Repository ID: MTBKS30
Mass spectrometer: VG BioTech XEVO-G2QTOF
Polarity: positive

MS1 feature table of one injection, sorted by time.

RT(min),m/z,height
1.75,165.056,7.0e2
1.76,251.139,9.2e2
1.77,277.069,4.3e2
1.78,165.055,1.1e3
1.79,136.075,5.0e2
1.79,128.950,5.3e2
1.80,406.206,5.5e2
1.80,176.087,4.2e2
1.80,242.139,6.6e2
1.81,165.057,7.3e2
1.81,420.223,4.8e2
1.81,139.095,4.6e2
1.81,142.124,4.3e2
1.82,176.091,5.9e2
1.82,130.966,8.2e2
1.84,352.140,8.4e2
1.85,198.149,4.3e2
1.85,130.970,5.9e2
1.85,352.150,4.8e2
1.85,167.075,4.8e2
1.86,352.140,1.0e3
1.86,167.068,6.2e2
1.86,181.051,5.3e2
1.87,167.071,6.8e2
1.87,181.055,4.3e2
1.88,352.135,5.2e2
1.88,171.994,4.1e2
1.88,86.096,1.3e3
1.88,212.091,4.8e2
1.88,352.147,4.1e2
1.88,139.039,4.1e2
1.88,181.047,4.2e2
1.89,146.059,6.7e2
1.89,203.179,5.9e2
1.89,203.187,5.1e2
1.90,259.073,5.5e2
1.90,212.095,4.8e2
1.91,197.081,8.8e2
1.92,152.056,5.5e2
1.92,259.070,4.1e2
1.93,305.169,7.4e2
1.93,182.985,5.0e2
1.93,171.993,4.0e2
1.94,200.164,6.9e2
1.94,186.956,6.2e2
1.95,139.038,6.5e2
1.95,158.002,5.8e2
1.96,474.108,5.2e2
1.97,259.074,5.5e2
1.97,326.142,4.4e2
1.97,265.157,4.1e2
1.97,476.110,4.7e2
1.98,241.157,5.2e2
1.98,237.086,1.1e3
1.98,182.986,4.1e2
1.98,302.088,6.2e2
1.99,146.059,6.5e2
1.99,182.981,4.1e2
1.99,121.064,6.9e2
1.99,137.060,4.3e2
1.99,138.091,6.3e2
2.01,176.089,4.1e2
2.01,186.953,4.6e2
2.01,165.055,4.1e2
2.02,124.038,4.9e2
2.02,222.097,6.2e2
2.03,352.137,4.6e2
2.03,204.084,8.5e2
2.04,186.955,5.1e2
2.04,468.159,4.6e2
2.04,124.040,4.1e2
2.04,318.042,5.3e2
2.04,582.171,4.7e2
2.04,306.102,7.6e2
2.05,480.237,6.7e2
2.05,209.092,4.8e2
2.05,306.098,7.0e2
2.05,229.107,9.1e2
2.05,582.160,6.5e2
2.06,318.039,7.2e2
2.06,85.028,5.7e2
2.06,253.128,4.4e2
2.06,480.243,7.6e2
2.06,163.060,6.6e2
2.06,145.049,9.5e2
2.06,166.086,5.9e2
2.06,172.060,4.5e2
2.07,233.984,8.2e2
2.07,570.163,5.0e2
2.07,400.144,4.1e2
2.07,127.039,6.3e2
2.07,216.085,4.1e2
2.07,319.045,7.8e2
2.07,229.105,8.4e2
2.07,477.120,4.4e2
2.07,306.102,5.0e2
2.07,305.084,4.0e2
2.08,474.106,4.4e2
2.08,233.980,8.6e2
2.08,319.048,7.0e2
2.08,258.097,5.6e2
2.08,361.178,1.2e3
2.08,240.158,6.7e2
2.09,172.579,5.6e2
2.09,186.955,4.9e2
2.11,141.955,4.7e2
2.11,182.986,5.0e2
2.12,397.182,4.1e2
2.12,506.131,4.2e2
2.13,139.039,4.1e2
2.13,209.044,5.9e2
2.13,411.063,5.6e2
2.13,182.117,7.1e2
2.13,606.233,6.1e2
2.14,169.050,5.0e2
2.14,311.127,6.3e2
2.15,181.050,8.6e2
2.15,798.118,4.1e2
2.15,127.070,1.1e3
2.15,182.984,4.2e2
2.15,337.095,4.3e2
2.16,426.023,6.5e2
2.16,345.143,7.8e2
2.16,606.238,9.3e2
2.16,190.107,5.3e2
2.16,328.188,5.4e2
2.17,313.094,4.5e2
2.17,337.090,5.0e2
2.17,409.054,5.0e2
2.17,413.187,4.6e2
2.17,426.030,5.6e2
2.17,150.073,4.5e2
2.17,411.070,1.1e3
2.17,413.194,5.8e2
2.17,798.124,5.2e2
2.17,488.169,4.3e2
2.18,467.051,1.2e3
2.18,182.986,4.6e2
2.18,796.119,6.5e2
2.18,179.034,5.8e2
2.18,157.049,5.2e2
2.18,139.038,6.8e2
2.18,328.197,1.1e3
2.18,371.096,9.7e2
2.19,197.044,7.4e2
2.19,129.054,4.7e2
2.19,373.113,7.1e2
2.19,426.028,6.1e2
2.20,328.197,6.3e2
2.20,147.065,5.7e2
2.20,153.055,4.2e2
2.20,400.149,6.5e2
2.20,259.127,6.2e2
2.21,156.102,5.8e2
2.21,253.146,1.1e3
2.22,224.165,5.9e2
2.22,250.130,4.9e2
2.22,249.124,1.1e3
2.22,232.095,5.9e2
2.23,125.064,5.3e2
2.23,123.043,1.3e3
2.23,427.207,8.5e2
2.23,308.199,6.6e2
2.23,138.054,6.6e2
2.23,232.099,4.5e2
2.23,356.105,5.6e2
2.23,164.582,4.2e2
2.24,411.069,4.5e2
2.24,167.070,6.6e2
2.24,129.053,4.2e2
2.24,138.056,5.6e2
2.25,337.093,4.1e2
2.25,327.107,4.3e2
2.25,308.194,4.8e2
2.26,141.958,6.7e2
2.26,157.049,5.5e2
2.26,147.064,4.2e2
2.26,147.068,5.5e2
2.27,186.956,5.9e2
2.27,289.079,5.6e2
2.27,158.002,5.2e2
2.27,209.092,8.3e2
2.27,605.238,5.5e2
2.27,538.189,4.8e2
2.27,356.112,4.4e2
2.28,121.084,8.7e2
2.28,252.143,1.1e3
2.28,192.065,7.7e2
2.28,427.216,4.5e2
2.28,186.958,4.1e2
2.28,168.068,4.5e2
2.29,149.060,5.3e2
2.29,137.058,4.3e2
2.29,181.074,5.5e2
2.29,131.048,5.8e2
2.29,137.060,5.5e2
2.29,171.993,4.2e2
2.30,289.088,4.3e2
2.30,135.569,6.0e2
2.30,130.966,8.6e2
